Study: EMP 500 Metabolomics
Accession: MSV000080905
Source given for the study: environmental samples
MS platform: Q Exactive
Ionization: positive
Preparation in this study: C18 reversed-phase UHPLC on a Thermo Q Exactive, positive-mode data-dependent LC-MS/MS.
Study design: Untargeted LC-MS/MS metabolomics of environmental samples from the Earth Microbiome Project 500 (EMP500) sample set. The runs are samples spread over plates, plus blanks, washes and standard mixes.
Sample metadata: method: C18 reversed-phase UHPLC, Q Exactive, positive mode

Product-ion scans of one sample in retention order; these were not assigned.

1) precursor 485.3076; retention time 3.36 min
Mass, abundance
81.0701, 15
93.0700, 18
95.0855, 17
105.0698, 15
119.0854, 15
121.1013, 14
133.1011, 23
147.1168, 21
171.1172, 18
189.1637, 27
213.1636, 27
231.1742, 30
425.2880, 17
485.3068, 100

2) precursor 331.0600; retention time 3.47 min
Mass, abundance
81.0700, 2
196.9998, 3
203.0105, 8
215.0107, 2
224.9949, 7
229.0259, 10
236.0677, 15
239.0104, 26
257.0208, 39
271.0364, 100
272.0394, 5
299.0309, 19
331.0575, 25

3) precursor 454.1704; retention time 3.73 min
Mass, abundance
229.0493, 5
257.0443, 57
258.0499, 7
273.0752, 7
285.0388, 31
287.0238, 5
289.0702, 10
301.0700, 11
313.0333, 17
317.0652, 37
333.0967, 4
345.0608, 30
377.0870, 100
378.0900, 8

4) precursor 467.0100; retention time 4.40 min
Mass, abundance
167.0258, 9
281.0208, 12
297.9789, 8
304.9526, 10
324.0393, 16
330.9685, 8
332.9479, 43
338.9822, 12
346.9639, 11
364.9745, 12
374.9589, 27
406.9852, 100
407.9887, 8
431.0295, 8

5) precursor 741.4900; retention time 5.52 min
Mass, abundance
165.1267, 6
254.3123, 6
281.0092, 7
296.0832, 6
357.2413, 7
366.9789, 6
391.2447, 8
433.2571, 56
440.4706, 6
449.2526, 14
507.7893, 6
741.4913, 100

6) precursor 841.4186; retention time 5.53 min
Mass, abundance
73.0649, 5
223.0939, 6
241.1044, 6
323.1466, 29
341.1569, 57
423.1979, 13
441.2095, 100
442.2119, 11
541.2608, 69
542.2622, 5
641.3162, 54
642.3225, 6
741.3674, 33
841.4183, 30

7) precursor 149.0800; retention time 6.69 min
Mass, abundance
67.0294, 12
68.0498, 11
87.0441, 6
108.0557, 5
149.0823, 100

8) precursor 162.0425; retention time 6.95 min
Mass, abundance
90.9767, 5
98.0003, 2
121.0162, 79
121.0758, 2
122.0003, 3
122.0714, 9
122.0837, 5
123.0795, 2
139.0266, 86
140.0821, 3
162.0428, 100

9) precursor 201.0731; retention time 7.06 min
Mass, abundance
90.9768, 34
113.1066, 7
128.1435, 33
160.0867, 9
201.0731, 100

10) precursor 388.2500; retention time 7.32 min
Mass, abundance
89.0598, 100
90.0667, 6
120.9314, 6
133.0857, 66
177.1120, 12
184.8887, 49
252.8757, 12

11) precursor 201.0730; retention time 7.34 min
Mass, abundance
54.9503, 4
90.9767, 44
100.0756, 6
119.0957, 4
128.1432, 20
157.1649, 5
201.0733, 100

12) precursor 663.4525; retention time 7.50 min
Mass, abundance
57.0704, 29
88.8708, 5
199.1688, 4
251.0475, 5
278.0247, 6
327.0780, 26
383.1396, 53
439.2034, 69
440.2072, 5
495.2646, 100
496.2693, 19
551.3274, 43
607.3896, 24
634.7124, 6

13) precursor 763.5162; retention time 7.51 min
Mass, abundance
59.0608, 38
60.0448, 10
101.0710, 100

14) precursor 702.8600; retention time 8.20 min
Mass, abundance
90.9766, 50
158.9641, 55
226.9515, 100
294.9377, 4
362.9264, 14
430.9134, 3

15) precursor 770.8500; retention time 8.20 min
Mass, abundance
90.9766, 39
158.9641, 45
226.9515, 100
227.9552, 2
294.9384, 4
362.9263, 17
430.9129, 7

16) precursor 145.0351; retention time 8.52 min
Mass, abundance
56.9653, 3
62.9294, 3
84.9598, 100
85.9631, 2
97.0077, 2
99.0441, 3
102.9702, 22
103.9556, 2
120.9808, 10
121.9661, 19
122.0192, 34

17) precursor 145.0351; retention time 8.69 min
Mass, abundance
56.9652, 4
84.9598, 100
85.9632, 3
97.0077, 2
99.0440, 4
102.9702, 25
120.9808, 11
121.9661, 7
122.0192, 27

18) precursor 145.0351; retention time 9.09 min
Mass, abundance
56.9652, 3
69.0338, 2
84.9598, 100
85.0285, 3
85.9631, 3
99.0440, 4
102.9702, 24
120.9808, 11
121.9661, 4
122.0192, 25

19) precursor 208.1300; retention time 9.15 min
Mass, abundance
84.9598, 100
102.9702, 21
120.9808, 12
125.9860, 18
143.9969, 52
149.0598, 17
162.0074, 5
184.9697, 5
208.1333, 10
